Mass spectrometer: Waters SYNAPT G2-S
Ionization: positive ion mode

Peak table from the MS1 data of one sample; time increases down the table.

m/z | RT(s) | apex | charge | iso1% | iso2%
166.952 | 273 | 1.3e2 | - | - | -
86.011 | 273 | 1.1e2 | - | - | -
172.970 | 273 | 6.8e1 | - | - | -
195.117 | 273 | 2.1e2 | - | - | -
163.035 | 273 | 1.8e2 | - | - | -
135.040 | 273 | 9.7e1 | - | - | -
111.085 | 274 | 1.6e2 | - | - | -
136.916 | 274 | 1.4e2 | - | - | -
229.138 | 274 | 1.3e2 | - | - | -
140.960 | 274 | 2.3e2 | - | - | -
98.966 | 274 | 1.3e2 | - | - | -
151.916 | 274 | 2.4e2 | - | - | -
142.955 | 274 | 2.2e2 | - | - | -
96.966 | 274 | 1.5e2 | - | - | -
170.092 | 274 | 1.3e2 | - | - | -
195.996 | 274 | 9.1e1 | - | - | -
104.002 | 275 | 3.4e2 | - | - | -
184.990 | 275 | 2.6e2 | - | - | -
136.927 | 275 | 1.5e2 | - | - | -
301.074 | 275 | 1.4e2 | - | - | -
70.936 | 275 | 1.3e2 | - | - | -
114.059 | 275 | 5.4e1 | - | - | -
201.884 | 275 | 1.9e2 | - | - | -
138.956 | 275 | 9.3e1 | - | - | -
183.108 | 276 | 2.7e2 | - | - | -
111.962 | 276 | 1.9e2 | - | - | -
152.974 | 276 | 1.7e2 | - | - | -
208.941 | 276 | 1.3e2 | - | - | -
383.265 | 276 | 1.1e2 | - | - | -
218.933 | 276 | 7.7e1 | - | - | -
182.980 | 276 | 6.7e1 | - | - | -
170.973 | 276 | 3.2e2 | - | - | -
137.958 | 276 | 2.9e2 | - | - | -
161.007 | 276 | 2.3e2 | - | - | -
413.274 | 276 | 2.0e2 | - | - | -
130.002 | 276 | 1.6e2 | - | - | -
230.887 | 276 | 2.6e2 | - | - | -
118.080 | 276 | 1.8e2 | - | - | -
284.298 | 276 | 1.6e2 | - | - | -
178.118 | 276 | 1.3e2 | - | - | -
429.250 | 277 | 2.3e2 | - | - | -
126.981 | 277 | 1.8e2 | - | - | -
246.861 | 277 | 1.3e2 | - | - | -
140.960 | 277 | 1.8e2 | - | - | -
142.960 | 277 | 2.9e2 | - | - | -
170.974 | 277 | 2.5e2 | - | - | -
302.078 | 277 | 1.0e2 | - | - | -
184.881 | 277 | 1.0e2 | - | - | -
102.006 | 278 | 3.7e2 | - | - | -
171.145 | 278 | 2.7e2 | - | - | -
138.958 | 278 | 1.4e2 | - | - | -
136.925 | 279 | 2.8e2 | - | - | -
312.328 | 279 | 2.4e2 | - | - | -
105.027 | 279 | 1.8e2 | - | - | -
140.996 | 279 | 1.7e2 | - | - | -
268.910 | 280 | 2.6e2 | - | - | -
195.115 | 280 | 1.3e2 | - | - | -
141.928 | 280 | 1.2e2 | - | - | -
170.972 | 281 | 3.3e2 | - | - | -
177.943 | 281 | 1.9e2 | - | - | -
302.078 | 281 | 1.0e2 | - | - | -
367.268 | 281 | 1.0e2 | - | - | -
301.081 | 281 | 2.1e2 | - | - | -
190.930 | 281 | 1.8e2 | - | - | -
207.981 | 281 | 1.1e2 | - | - | -
131.944 | 281 | 8.8e1 | - | - | -
135.037 | 281 | 5.7e1 | - | - | -
138.967 | 281 | 1.7e2 | - | - | -
122.090 | 281 | 1.3e2 | - | - | -
127.950 | 281 | 1.1e2 | - | - | -
154.969 | 281 | 1.1e2 | - | - | -
100.925 | 281 | 1.1e2 | - | - | -
177.123 | 281 | 9.9e1 | - | - | -
168.010 | 281 | 8.4e1 | - | - | -
116.022 | 281 | 7.5e1 | - | - | -
141.978 | 282 | 2.1e2 | - | - | -
214.139 | 282 | 2.0e2 | - | - | -
151.916 | 282 | 1.8e2 | - | - | -
284.237 | 282 | 1.5e2 | - | - | -
110.003 | 282 | 9.3e1 | - | - | -
125.980 | 282 | 2.8e2 | - | - | -
209.924 | 282 | 2.3e2 | - | - | -
233.074 | 282 | 1.8e2 | - | - | -
214.135 | 282 | 1.1e2 | - | - | -
150.909 | 282 | 1.0e2 | - | - | -
195.907 | 282 | 2.2e2 | - | - | -
125.076 | 282 | 9.7e1 | - | - | -
195.119 | 283 | 2.0e2 | - | - | -
246.858 | 283 | 2.0e2 | - | - | -
86.011 | 283 | 1.0e2 | - | - | -
125.101 | 283 | 9.1e1 | - | - | -
126.965 | 284 | 3.0e2 | - | - | -
127.971 | 284 | 2.4e2 | - | - | -
124.950 | 284 | 1.7e2 | - | - | -
178.905 | 284 | 1.5e2 | - | - | -
219.052 | 284 | 2.9e2 | - | - | -
100.926 | 284 | 2.2e2 | - | - | -
115.000 | 284 | 1.8e2 | - | - | -
187.122 | 284 | 1.4e2 | - | - | -
116.969 | 284 | 2.1e2 | - | - | -
184.989 | 284 | 1.7e2 | - | - | -
158.956 | 284 | 1.2e2 | - | - | -
152.973 | 284 | 1.2e2 | - | - | -
93.968 | 284 | 1.1e2 | - | - | -
136.916 | 284 | 9.5e1 | - | - | -
163.035 | 284 | 9.3e1 | - | - | -
112.949 | 285 | 2.6e2 | - | - | -
178.119 | 285 | 8.5e1 | - | - | -
70.935 | 285 | 7.5e1 | - | - | -
218.103 | 285 | 2.4e2 | - | - | -
190.931 | 285 | 1.9e2 | - | - | -
233.069 | 285 | 1.4e2 | - | - | -
170.113 | 285 | 9.4e1 | - | - | -
166.954 | 286 | 2.8e2 | - | - | -
133.058 | 286 | 1.3e2 | - | - | -
144.076 | 286 | 1.1e2 | - | - | -
103.949 | 286 | 9.2e1 | - | - | -
104.002 | 286 | 3.0e2 | - | - | -
429.250 | 286 | 2.1e2 | - | - | -
209.977 | 286 | 1.3e2 | - | - | -
140.955 | 286 | 1.2e2 | - | - | -
250.950 | 286 | 9.5e1 | - | - | -
413.273 | 286 | 1.9e2 | - | - | -
78.978 | 286 | 1.6e2 | - | - | -
195.996 | 286 | 7.1e1 | - | - | -
199.178 | 286 | 1.3e2 | - | - | -
97.954 | 286 | 9.3e1 | - | - | -
114.962 | 287 | 2.8e2 | - | - | -
94.958 | 287 | 1.9e2 | - | - | -
136.916 | 287 | 1.4e2 | - | - | -
232.074 | 287 | 1.0e2 | - | - | -
195.907 | 287 | 4.3e2 | - | - | -
174.144 | 287 | 2.3e2 | - | - | -
181.929 | 287 | 2.1e2 | - | - | -
197.125 | 287 | 1.8e2 | - | - | -
122.055 | 287 | 1.7e2 | - | - | -
193.926 | 287 | 1.4e2 | - | - | -
246.863 | 287 | 1.4e2 | - | - | -
86.947 | 287 | 1.3e2 | - | - | -
191.912 | 287 | 7.8e1 | - | - | -
219.051 | 287 | 4.0e2 | - | - | -
183.107 | 287 | 2.9e2 | - | - | -
95.966 | 287 | 2.6e2 | - | - | -
89.933 | 287 | 2.0e2 | - | - | -
209.924 | 288 | 2.7e2 | - | - | -
138.965 | 288 | 1.1e2 | - | - | -
126.981 | 288 | 2.1e2 | - | - | -
222.957 | 288 | 1.1e2 | - | - | -
182.957 | 289 | 3.2e2 | - | - | -
168.951 | 289 | 2.4e2 | - | - | -
192.142 | 289 | 1.3e2 | - | - | -
139.958 | 289 | 1.1e2 | - | - | -
241.880 | 289 | 6.8e1 | - | - | -
149.018 | 289 | 2.5e2 | - | - | -
155.968 | 289 | 1.4e2 | - | - | -
219.047 | 289 | 1.3e2 | - | - | -
207.983 | 289 | 1.6e2 | - | - | -
281.101 | 289 | 1.4e2 | - | - | -
145.030 | 289 | 1.4e2 | - | - | -
279.864 | 289 | 1.2e2 | - | - | -
176.982 | 289 | 1.0e2 | - | - | -
214.916 | 290 | 3.0e2 | - | - | -
154.977 | 290 | 2.1e2 | - | - | -
261.130 | 290 | 1.7e2 | - | - | -
177.944 | 290 | 1.4e2 | - | - | -
163.034 | 290 | 1.3e2 | - | - | -
233.097 | 290 | 1.2e2 | - | - | -
90.969 | 290 | 1.1e2 | - | - | -
135.074 | 290 | 9.6e1 | - | - | -
163.106 | 290 | 8.9e1 | - | - | -
170.974 | 290 | 3.2e2 | - | - | -
166.954 | 290 | 2.0e2 | - | - | -
140.061 | 292 | 1.8e2 | - | - | -
260.936 | 292 | 8.5e1 | - | - | -
127.068 | 292 | 5.8e1 | - | - | -
100.949 | 293 | 3.3e2 | - | - | -
156.040 | 293 | 1.2e2 | - | - | -
309.937 | 293 | 8.2e1 | - | - | -
190.928 | 293 | 1.9e2 | - | - | -
156.956 | 293 | 1.8e2 | - | - | -
100.925 | 293 | 1.3e2 | - | - | -
142.956 | 293 | 1.0e2 | - | - | -
131.998 | 293 | 1.0e2 | - | - | -
201.882 | 293 | 8.6e1 | - | - | -
170.092 | 294 | 2.1e2 | - | - | -
218.925 | 294 | 1.5e2 | - | - | -
268.908 | 294 | 1.5e2 | - | - | -
166.952 | 294 | 1.4e2 | - | - | -
161.091 | 294 | 1.8e2 | - | - | -
140.960 | 294 | 1.7e2 | - | - | -
413.269 | 294 | 1.2e2 | - | - | -
302.081 | 294 | 9.3e1 | - | - | -
134.936 | 294 | 2.5e2 | - | - | -
109.962 | 294 | 1.7e2 | - | - | -
192.140 | 294 | 1.4e2 | - | - | -
214.138 | 295 | 2.9e2 | - | - | -
284.294 | 295 | 1.7e2 | - | - | -
86.946 | 295 | 1.0e2 | - | - | -
156.037 | 295 | 3.5e2 | - | - | -
140.955 | 295 | 1.2e2 | - | - | -
180.944 | 295 | 1.0e2 | - | - | -
152.973 | 296 | 9.6e1 | - | - | -
130.002 | 296 | 1.7e2 | - | - | -
136.916 | 296 | 1.5e2 | - | - | -
122.090 | 296 | 8.9e1 | - | - | -
98.964 | 296 | 2.0e2 | - | - | -
187.123 | 296 | 1.8e2 | - | - | -
154.977 | 296 | 1.4e2 | - | - | -
140.963 | 296 | 1.3e2 | - | - | -
391.291 | 296 | 1.3e2 | - | - | -
111.086 | 296 | 1.0e2 | - | - | -
214.916 | 296 | 3.7e2 | - | - | -
208.940 | 296 | 1.4e2 | - | - | -
413.277 | 296 | 1.3e2 | - | - | -
138.967 | 296 | 1.1e2 | - | - | -
149.089 | 297 | 1.2e2 | - | - | -
133.059 | 297 | 1.0e2 | - | - | -
144.988 | 297 | 7.3e1 | - | - | -
168.949 | 297 | 1.6e2 | - | - | -
125.101 | 297 | 1.6e2 | - | - | -
192.935 | 297 | 1.3e2 | - | - | -
190.931 | 298 | 1.9e2 | - | - | -
413.273 | 298 | 1.3e2 | - | - | -
312.325 | 298 | 1.1e2 | - | - | -
135.984 | 298 | 6.8e1 | - | - | -
138.982 | 298 | 1.7e2 | - | - | -
172.971 | 298 | 1.7e2 | - | - | -
140.997 | 298 | 1.4e2 | - | - | -
125.980 | 299 | 2.1e2 | - | - | -
233.075 | 299 | 1.9e2 | - | - | -
277.125 | 299 | 1.5e2 | - | - | -
204.960 | 299 | 1.2e2 | - | - | -
152.975 | 299 | 2.0e2 | - | - | -
130.058 | 299 | 1.7e2 | - | - | -
177.124 | 299 | 1.6e2 | - | - | -
156.956 | 299 | 9.0e1 | - | - | -
173.044 | 301 | 3.3e2 | - | - | -
195.119 | 301 | 2.8e2 | - | - | -
233.071 | 301 | 2.0e2 | - | - | -
204.114 | 301 | 1.6e2 | - | - | -
151.918 | 301 | 1.5e2 | - | - | -
110.002 | 301 | 1.4e2 | - | - | -
214.914 | 302 | 3.2e2 | - | - | -
163.033 | 302 | 1.5e2 | - | - | -
246.861 | 302 | 1.3e2 | - | - | -
158.957 | 302 | 1.0e2 | - | - | -
222.956 | 302 | 9.7e1 | - | - | -
268.909 | 303 | 2.4e2 | - | - | -
122.053 | 303 | 2.0e2 | - | - | -
183.107 | 303 | 2.0e2 | - | - | -
193.927 | 303 | 1.8e2 | - | - | -
199.176 | 303 | 1.8e2 | - | - | -
284.237 | 303 | 1.2e2 | - | - | -
301.080 | 305 | 2.0e2 | - | - | -
136.917 | 305 | 1.7e2 | - | - | -
135.074 | 305 | 1.6e2 | - | - | -
139.958 | 305 | 1.5e2 | - | - | -
207.980 | 305 | 7.1e1 | - | - | -
191.937 | 305 | 3.3e2 | - | - | -
177.122 | 305 | 2.3e2 | - | - | -
149.018 | 305 | 2.1e2 | - | - | -
138.982 | 305 | 1.6e2 | - | - | -
157.998 | 305 | 1.6e2 | - | - | -
233.078 | 305 | 1.3e2 | - | - | -
112.962 | 305 | 1.2e2 | - | - | -
103.949 | 305 | 1.1e2 | - | - | -
143.953 | 305 | 1.0e2 | - | - | -
124.080 | 305 | 8.9e1 | - | - | -
114.957 | 305 | 5.8e1 | - | - | -
181.107 | 306 | 1.6e2 | - | - | -
187.090 | 306 | 1.3e2 | - | - | -
171.145 | 306 | 3.6e2 | - | - | -
166.955 | 306 | 1.5e2 | - | - | -
174.122 | 307 | 2.0e2 | - | - | -
279.865 | 307 | 1.3e2 | - | - | -
218.925 | 307 | 1.2e2 | - | - | -
99.962 | 307 | 9.4e1 | - | - | -
172.974 | 307 | 2.5e2 | - | - | -
293.110 | 307 | 2.1e2 | - | - | -
142.961 | 307 | 2.1e2 | - | - | -
209.977 | 307 | 1.5e2 | - | - | -
413.277 | 307 | 1.3e2 | - | - | -
144.075 | 307 | 1.9e2 | - | - | -
145.030 | 307 | 1.1e2 | - | - | -
368.274 | 307 | 7.8e1 | - | - | -
195.909 | 308 | 3.5e2 | - | - | -
284.294 | 308 | 1.8e2 | - | - | -
89.933 | 308 | 1.7e2 | - | - | -
199.145 | 308 | 1.7e2 | - | - | -
97.954 | 308 | 1.2e2 | - | - | -
138.964 | 308 | 1.1e2 | - | - | -
260.935 | 308 | 8.0e1 | - | - | -
187.122 | 308 | 7.6e1 | - | - | -
174.144 | 308 | 1.8e2 | - | - | -
171.027 | 308 | 1.4e2 | - | - | -
124.949 | 308 | 1.3e2 | - | - | -
191.937 | 309 | 2.9e2 | - | - | -
140.961 | 309 | 2.1e2 | - | - | -
413.270 | 309 | 1.5e2 | - | - | -
192.943 | 309 | 2.8e2 | - | - | -
130.002 | 309 | 2.4e2 | - | - | -
134.936 | 309 | 2.4e2 | - | - | -
115.957 | 309 | 6.2e1 | - | - | -
137.958 | 309 | 3.2e2 | - | - | -
197.125 | 309 | 2.0e2 | - | - | -
219.895 | 309 | 1.5e2 | - | - | -
103.949 | 309 | 1.3e2 | - | - | -
182.957 | 310 | 2.5e2 | - | - | -
151.917 | 310 | 2.4e2 | - | - | -
177.944 | 310 | 1.5e2 | - | - | -
241.881 | 310 | 9.0e1 | - | - | -
179.986 | 310 | 7.7e1 | - | - | -
199.177 | 311 | 1.5e2 | - | - | -
183.110 | 311 | 3.2e2 | - | - | -
189.016 | 311 | 8.8e1 | - | - | -
214.139 | 312 | 2.0e2 | - | - | -
130.060 | 312 | 1.8e2 | - | - | -
95.965 | 312 | 1.3e2 | - | - | -
164.123 | 312 | 9.0e1 | - | - | -
145.028 | 312 | 8.0e1 | - | - | -
301.075 | 312 | 4.0e2 | - | - | -
116.970 | 312 | 3.3e2 | - | - | -
209.923 | 312 | 2.6e2 | - | - | -
312.330 | 312 | 1.5e2 | - | - | -
115.000 | 312 | 9.4e1 | - | - | -
140.989 | 312 | 6.0e1 | - | - | -
114.963 | 313 | 2.5e2 | - | - | -
110.003 | 313 | 1.8e2 | - | - | -
192.934 | 313 | 1.3e2 | - | - | -
125.101 | 313 | 1.2e2 | - | - | -
218.104 | 313 | 2.4e2 | - | - | -
174.146 | 313 | 1.6e2 | - | - | -
161.090 | 313 | 1.5e2 | - | - | -
144.076 | 313 | 1.0e2 | - | - | -
195.117 | 314 | 1.5e2 | - | - | -
296.906 | 314 | 1.3e2 | - | - | -
116.021 | 314 | 6.7e1 | - | - | -
126.965 | 314 | 3.6e2 | - | - | -
100.950 | 314 | 2.1e2 | - | - | -
158.081 | 314 | 1.9e2 | - | - | -
140.063 | 314 | 1.8e2 | - | - | -
413.272 | 314 | 1.3e2 | - | - | -
184.986 | 314 | 1.0e2 | - | - | -
184.990 | 314 | 9.3e1 | - | - | -
127.973 | 314 | 2.4e2 | - | - | -
136.915 | 314 | 2.2e2 | - | - | -
279.865 | 314 | 1.1e2 | - | - | -
317.049 | 314 | 9.2e1 | - | - | -
223.907 | 314 | 6.8e1 | - | - | -
194.113 | 315 | 4.0e2 | - | - | -
172.971 | 315 | 2.3e2 | - | - | -
126.981 | 315 | 1.8e2 | - | - | -
140.997 | 315 | 1.7e2 | - | - | -
177.943 | 315 | 1.3e2 | - | - | -
368.276 | 315 | 7.2e1 | - | - | -
111.962 | 315 | 2.2e2 | - | - | -
181.983 | 315 | 1.2e2 | - | - | -
141.104 | 315 | 6.9e1 | - | - | -
136.925 | 316 | 1.9e2 | - | - | -
284.295 | 316 | 1.1e2 | - | - | -
230.887 | 318 | 3.5e2 | - | - | -
97.955 | 318 | 1.5e2 | - | - | -
131.944 | 318 | 1.4e2 | - | - | -
138.967 | 318 | 1.2e2 | - | - | -
70.935 | 318 | 9.6e1 | - | - | -
184.882 | 318 | 2.0e2 | - | - | -
199.145 | 318 | 1.3e2 | - | - | -
140.960 | 318 | 1.2e2 | - | - | -
136.106 | 318 | 1.2e2 | - | - | -
145.031 | 320 | 1.5e2 | - | - | -
199.178 | 320 | 1.4e2 | - | - | -
142.957 | 320 | 1.2e2 | - | - | -
192.946 | 320 | 3.1e2 | - | - | -
312.326 | 320 | 2.0e2 | - | - | -
122.054 | 320 | 1.7e2 | - | - | -
214.138 | 320 | 2.1e2 | - | - | -
161.007 | 320 | 2.0e2 | - | - | -
130.001 | 320 | 1.7e2 | - | - | -
144.988 | 320 | 1.0e2 | - | - | -
125.980 | 321 | 3.2e2 | - | - | -
158.081 | 321 | 1.8e2 | - | - | -
173.043 | 321 | 2.8e2 | - | - | -
281.101 | 321 | 1.8e2 | - | - | -
201.884 | 321 | 1.5e2 | - | - | -
154.975 | 321 | 1.1e2 | - | - | -
92.960 | 321 | 1.0e2 | - | - | -
170.973 | 321 | 3.4e2 | - | - | -
141.978 | 322 | 2.2e2 | - | - | -
207.981 | 322 | 2.0e2 | - | - | -
93.967 | 322 | 1.4e2 | - | - | -
112.963 | 322 | 1.3e2 | - | - | -
187.121 | 322 | 1.3e2 | - | - | -
208.940 | 322 | 1.0e2 | - | - | -
241.103 | 322 | 9.3e1 | - | - | -
188.125 | 322 | 8.4e1 | - | - | -
138.958 | 322 | 1.8e2 | - | - | -
141.930 | 322 | 1.6e2 | - | - | -
413.269 | 322 | 1.6e2 | - | - | -
131.944 | 322 | 1.5e2 | - | - | -
142.117 | 322 | 5.1e1 | - | - | -
